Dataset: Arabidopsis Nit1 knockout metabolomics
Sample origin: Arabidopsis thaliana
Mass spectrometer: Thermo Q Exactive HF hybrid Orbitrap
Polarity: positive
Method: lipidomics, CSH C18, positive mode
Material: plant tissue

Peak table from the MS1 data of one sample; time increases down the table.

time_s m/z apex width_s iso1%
149 680.488 3.4e6 3 41
150 141.001 3.4e6 25 -
151 758.462 7.7e5 3 51
151 513.358 4.2e6 3 38
151 535.340 1.6e6 3 36
152 565.405 9.3e5 4 50
152 848.507 9.0e5 4 51
152 131.163 5.6e5 39 -
153 400.379 1.7e6 3 27
154 399.395 1.1e6 2 23
154 421.254 8.1e5 5 24
154 354.337 3.1e6 3 23
154 376.319 1.9e6 3 28
154 336.326 1.1e6 3 20
155 544.437 1.2e6 3 37
155 735.486 6.8e5 3 32
155 421.347 4.5e6 3 34
155 521.361 3.6e6 2 36
155 313.274 3.4e6 3 19
155 683.545 3.0e6 3 53
155 745.515 9.5e5 3 55
155 463.357 8.5e5 3 37
155 239.237 7.4e5 3 16
155 369.241 6.2e5 4 21
155 140.068 6.0e5 4 -
155 802.524 5.5e5 3 44
155 593.277 1.4e6 2 39
156 660.422 2.6e6 4 36
156 682.404 8.1e5 4 34
156 617.421 7.7e5 6 48
157 679.419 2.5e6 2 48
157 674.464 1.7e6 3 46
157 415.237 6.5e5 6 -
157 799.462 8.6e5 3 51
157 639.404 6.2e5 6 52
157 150.354 5.8e5 3 -
158 801.477 1.1e6 3 56
158 806.459 2.0e6 3 45
159 696.483 1.7e6 3 32
159 828.441 9.9e5 3 41
160 783.467 9.7e5 3 -
162 282.222 9.8e5 3 22
165 654.435 3.6e6 3 34
165 676.417 1.3e6 3 33
165 790.524 1.3e6 2 39
165 497.363 8.8e5 3 33
165 698.399 5.8e5 3 33
165 408.369 5.7e5 2 34
165 646.485 1.1e6 4 -
167 623.408 3.8e6 4 41
167 379.282 2.3e6 2 23
167 565.405 1.3e6 4 40
167 181.123 9.6e5 5 13
167 647.488 5.8e5 4 -
167 678.472 9.8e5 3 39
168 783.467 8.8e5 3 52
169 748.477 4.0e6 2 41
169 599.411 2.7e6 2 -
169 770.459 1.0e6 3 50
169 792.441 6.3e5 3 35
170 408.309 3.9e6 2 25
170 226.181 3.8e6 3 14
170 270.243 2.3e6 2 17
170 244.191 8.7e5 3 14
170 473.432 6.5e5 2 28
170 430.365 6.4e5 2 32
170 227.212 5.7e5 2 -
170 208.170 5.6e5 2 -
171 409.347 7.6e5 2 32
171 539.374 6.4e5 3 45
171 479.353 6.0e5 3 -
172 567.421 8.8e5 3 44
172 379.283 5.3e6 3 24
172 357.301 5.8e5 3 26
173 374.327 7.6e5 3 28
173 776.509 6.4e5 2 38
173 783.467 5.7e5 2 45
173 636.425 8.0e5 4 43
173 824.548 8.7e5 5 58
174 141.001 3.2e6 13 7
174 623.408 1.8e6 22 -
176 801.478 3.9e6 4 44
176 796.522 2.4e6 4 44
176 583.438 1.7e6 2 47
176 780.527 1.6e6 3 49
176 745.490 1.0e6 3 48
176 802.524 7.8e5 2 48
176 760.478 6.7e5 2 -
176 324.217 3.8e6 32 -
177 537.356 8.6e5 2 33
177 716.488 7.7e5 2 45
177 326.306 7.5e5 2 -
177 439.358 2.3e6 2 31
177 518.370 1.3e6 2 27
177 479.352 1.1e6 2 36
178 850.522 2.0e6 3 49
178 283.264 1.1e6 2 -
178 600.418 3.2e6 4 -
178 270.243 2.3e6 3 12
178 794.535 1.7e6 6 51
178 778.512 1.6e6 3 45
178 150.354 8.0e5 2 -
178 431.385 4.8e6 2 25
178 244.191 4.3e6 2 14
178 226.181 3.7e6 2 12
178 270.280 6.9e5 2 25
178 473.432 6.2e5 2 27
179 408.309 2.8e6 2 20
179 1154.005 3.5e6 2 177
180 345.301 5.1e6 2 20
180 362.327 4.0e6 2 21
180 810.530 2.1e6 5 50
180 711.576 1.3e6 2 45
180 327.290 1.1e6 2 20
180 435.270 8.0e5 3 25
180 970.612 7.7e5 5 61
180 801.478 4.3e6 4 47
180 796.521 2.4e6 4 56
180 975.567 2.1e6 5 53
180 986.607 1.5e6 3 60
180 131.163 8.5e5 15 -
180 611.468 7.6e5 5 36
181 991.562 1.8e6 4 55
181 792.519 1.2e6 3 51
181 284.295 6.4e5 2 -
181 845.504 1.5e6 2 43
181 829.508 9.3e5 4 57
181 799.463 6.1e5 2 62
182 808.475 5.4e6 2 46
182 815.493 1.8e6 2 -
182 830.457 1.6e6 3 51
182 973.551 1.4e6 3 50
182 325.221 7.9e5 32 -
182 715.404 7.1e5 2 37
182 780.527 2.2e6 2 48
182 583.438 2.0e6 3 41
182 745.490 8.1e5 2 55
182 827.493 6.8e5 2 -
183 748.477 8.6e5 2 35
184 918.663 5.7e5 2 100
184 796.553 5.5e5 2 59
184 600.417 1.9e6 5 -
184 181.123 8.9e5 3 7
184 466.411 6.2e5 2 -
185 311.237 4.3e6 2 22
185 1076.901 4.0e6 2 205
185 352.394 1.5e6 2 26
185 1082.573 7.8e5 3 158
185 1084.230 7.3e5 2 163
186 450.380 1.6e6 3 25
186 478.411 5.6e5 2 31
186 455.335 4.6e6 3 27
186 379.264 2.9e6 2 25
186 599.411 1.2e6 5 -
186 363.269 1.0e6 2 28
186 415.342 5.5e5 3 -
187 411.327 6.2e5 2 -
187 378.359 5.6e5 2 -
187 301.141 2.9e6 10 -
187 437.342 2.1e6 2 34
187 815.494 1.1e6 2 54
188 131.163 9.2e5 6 -
188 440.789 6.7e5 3 64
188 810.535 6.5e5 3 39
188 247.167 5.5e5 170 -
188 489.281 2.1e6 4 25
188 636.448 1.2e6 2 53
188 641.404 1.2e6 2 41
188 441.394 7.1e5 2 -
189 481.369 2.3e6 2 42
189 479.252 1.8e6 4 30
189 754.467 1.8e6 2 44
189 567.421 1.2e6 2 54
189 650.464 1.1e6 2 45
189 655.419 1.0e6 2 45
189 788.544 8.5e5 2 49
189 350.255 7.4e5 78 -
189 483.264 5.8e5 4 15
189 778.511 2.8e6 2 53
189 811.498 1.8e6 2 74
189 708.519 1.3e6 2 42
190 819.597 5.4e6 2 51
190 437.267 3.8e6 3 28
190 600.418 3.7e6 5 -
190 826.561 2.7e6 2 54
190 479.353 1.3e6 2 -
190 485.361 1.2e6 3 30
190 1148.672 7.3e5 1 231
190 140.068 5.6e5 3 -
190 624.411 7.5e5 10 -
190 786.529 6.1e5 3 35
191 131.163 1.0e6 5 -
191 826.521 2.7e6 2 41
191 822.567 1.1e6 5 48
191 852.577 2.9e6 3 54
191 787.495 1.4e6 4 45
191 426.792 6.0e5 2 72
191 428.789 5.8e5 3 57
192 141.001 3.5e6 19 -
192 359.316 1.1e6 2 -
